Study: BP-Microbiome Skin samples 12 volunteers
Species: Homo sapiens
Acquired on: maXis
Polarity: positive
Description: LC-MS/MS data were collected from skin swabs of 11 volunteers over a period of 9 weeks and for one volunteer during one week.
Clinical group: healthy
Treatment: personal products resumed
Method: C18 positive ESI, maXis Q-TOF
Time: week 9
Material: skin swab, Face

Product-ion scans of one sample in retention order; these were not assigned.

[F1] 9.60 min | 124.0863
123.9629 9
124.0327 10
124.0871 100
124.1090 16
124.1378 3

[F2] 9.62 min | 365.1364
90.9755 56
109.1011 69
151.0939 33
158.9660 50
184.8918 63
192.8055 6
226.9512 49
228.1257 68
234.2098 53
252.8681 63
296.8729 36
298.7735 44
301.0008 41
348.3143 25
361.1410 24
363.2104 33
363.2634 42
365.1393 100

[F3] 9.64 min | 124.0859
110.8836 24
124.0867 100

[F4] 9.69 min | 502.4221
82.0144 3
107.9663 21
166.0881 16
172.1163 23
177.9998 18
182.1774 6
184.8894 11
190.9251 25
199.1643 26
226.9532 24
228.2222 22
229.2293 11
269.2522 21
286.8012 17
305.2375 51
310.8407 19
323.2930 25
333.1753 20
334.2139 18
334.8829 23
354.8190 21
365.1153 14
388.8536 20
433.9682 21
469.7916 18
482.4180 22
487.4347 17
496.0218 12
499.0769 13
499.3345 14
499.3878 26
500.3390 18
500.3923 14
502.4222 100

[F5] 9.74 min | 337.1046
82.9460 20
151.0941 13
174.9102 17
181.0843 16
190.9086 22
210.1005 3
223.1068 10
267.1004 15
289.0984 13
312.8592 14
320.8669 23
335.1921 7
337.1043 100

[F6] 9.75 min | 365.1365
80.9449 46
90.9739 54
145.0996 37
149.0800 56
158.9611 62
179.0915 40
184.8850 52
197.1358 68
212.9164 50
226.9470 69
237.0847 35
243.0910 72
250.9013 40
251.1281 43
252.8764 47
254.8718 43
320.2831 27
321.9431 28
331.1789 14
347.0434 49
348.2776 33
365.1383 100

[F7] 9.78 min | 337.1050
121.1462 4
167.9274 36
173.0747 29
184.8866 26
190.9085 4
200.8599 34
206.9629 4
208.2203 27
209.2283 34
213.0876 4
260.8571 28
261.2104 32
291.2588 38
335.1775 19
335.2066 21
335.3049 29
337.1045 100

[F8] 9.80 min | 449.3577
82.9930 8
90.9744 17
107.9703 14
127.1482 21
133.0844 23
158.9694 15
184.8891 8
216.9162 17
225.1093 16
226.9563 12
278.9805 18
284.8113 20
292.1277 14
313.1156 2
336.7987 13
384.4205 11
393.0076 7
400.4117 2
403.9038 4
405.3575 18
406.3566 12
412.4826 4
418.2234 14
434.3363 11
446.8330 7
447.2239 15
447.3014 13
447.3364 11
447.3729 14
447.4047 16
447.4552 7
449.3605 100

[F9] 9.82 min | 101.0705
101.0720 100
101.0899 62

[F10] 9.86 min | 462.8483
80.9449 46
90.9772 66
98.0741 57
157.1575 47
158.9644 100
182.9938 54
183.2036 42
184.8892 35
202.8537 13
212.0846 38
226.9472 58
227.0283 15
227.9608 34
264.8308 35
266.8403 38
267.1457 40
294.9308 33
296.8628 38
309.8914 29
326.8733 47
327.2220 36
328.8891 29
346.7840 29
352.8033 41
355.2158 5
407.2950 24
443.2016 40
444.8520 21
445.4350 37
447.3858 39
460.3811 47
461.2047 24

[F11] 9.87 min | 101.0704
100.5085 25
101.0691 100

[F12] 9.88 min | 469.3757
80.9502 40
90.9782 47
106.9872 61
115.1162 48
116.0523 45
117.0890 53
128.1521 33
147.0456 40
162.9034 36
171.1368 38
184.8878 34
188.1333 25
190.9028 34
198.1893 38
200.9554 41
226.2138 81
227.2183 41
228.2228 39
233.9969 33
239.1550 32
243.9438 53
244.2233 55
252.8761 31
263.1930 38
287.1645 35
298.8594 31
302.9214 25
353.7895 28
431.1933 38
453.3982 48
465.1490 42
466.3546 26
467.3591 63
467.4102 80
467.4499 36
469.3759 100

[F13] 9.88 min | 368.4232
90.9744 27
101.0813 10
112.1516 23
184.8920 30
185.8824 23
209.0844 21
228.1348 17
252.8729 13
253.8697 27
301.2147 15
320.8654 21
324.7865 13
366.1372 16
368.4244 100

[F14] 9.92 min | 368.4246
76.9391 15
80.9465 17
107.0940 11
107.9660 17
132.9856 11
163.9757 2
184.8854 38
190.0849 15
190.1617 10
195.7673 2
202.9128 13
202.9949 5
207.0939 7
231.0955 10
232.1332 17
240.1580 2
247.2520 2
252.8805 16
283.1091 13
303.0663 12
320.8589 9
321.8675 15
365.1219 5
366.1366 11
366.1938 20
368.4216 100

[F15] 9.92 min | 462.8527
82.9874 57
90.9762 94
91.8772 5
96.9178 18
127.1547 46
128.1497 48
158.9631 75
172.1132 30
183.2094 55
184.2191 34
200.9495 27
226.9495 100
247.1364 61
257.9525 33
265.1798 52
267.1094 36
270.9831 32
326.8834 22
346.7796 30
347.0981 29
348.3102 26
349.7512 21
424.2816 47
425.4125 25
449.3909 48
461.1526 33
461.2209 38

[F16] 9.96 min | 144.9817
94.8778 8
103.9565 11
121.9657 100
122.0536 4
122.9689 8
123.9652 7
128.0217 8
129.0923 9
131.9576 15
137.0697 10
144.9814 51

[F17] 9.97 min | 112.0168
78.9965 21
79.0158 29
88.0025 26
88.0257 30
89.0057 26
90.0194 25
91.0048 24
94.9475 25
97.0084 95
97.0284 25
98.0078 46
99.0055 23
100.0133 67
100.8776 22
100.9515 23
101.0102 29
102.0309 33
106.0146 80
107.0123 38
108.0096 26
109.0195 100
110.0164 54
112.0190 35

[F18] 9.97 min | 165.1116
107.0584 83
116.9481 70
117.8539 35
118.9702 57
119.1501 20
120.9602 62
120.9973 20
123.9165 87
124.0863 91
125.0910 84
128.9681 65
133.9573 54
136.9627 43
148.0888 61
149.0799 65
159.9710 94
160.9657 62
165.1107 100

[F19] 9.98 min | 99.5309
74.9332 10
79.0172 73
87.0024 24
87.9548 9
88.0037 26
88.0225 100
88.9996 11
89.0244 9
90.0100 13
90.9934 9
91.0253 10
94.0007 9
96.0092 25
97.0082 25
97.0270 91
98.0084 17

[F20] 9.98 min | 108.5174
77.0003 14
87.0046 21
88.0045 40
89.0038 19
89.9704 17
90.9470 51
92.9475 15
93.1181 14
95.0087 19
96.0097 62
96.0354 13
97.0276 12
98.0123 100
99.9513 11
100.0109 16
100.0308 20
106.0148 25

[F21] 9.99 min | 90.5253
78.9187 7
79.0173 48
87.0022 11
87.9771 7
88.0233 100

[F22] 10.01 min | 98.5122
77.9978 8
79.0167 15
86.0058 7
87.0037 100
88.0043 7
88.0222 28
96.0088 73
97.0085 19

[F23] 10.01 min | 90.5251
79.0159 29
79.0300 18
86.0136 14
87.0036 17
88.0042 15
88.0230 100
88.0728 16
88.1152 7
89.0150 13

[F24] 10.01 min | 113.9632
94.0952 16
100.9435 13
101.9426 11
102.0289 18
102.9527 10
104.0143 16
107.0119 16
110.0187 17
110.9213 2
110.9611 11
112.0136 24
113.9632 100
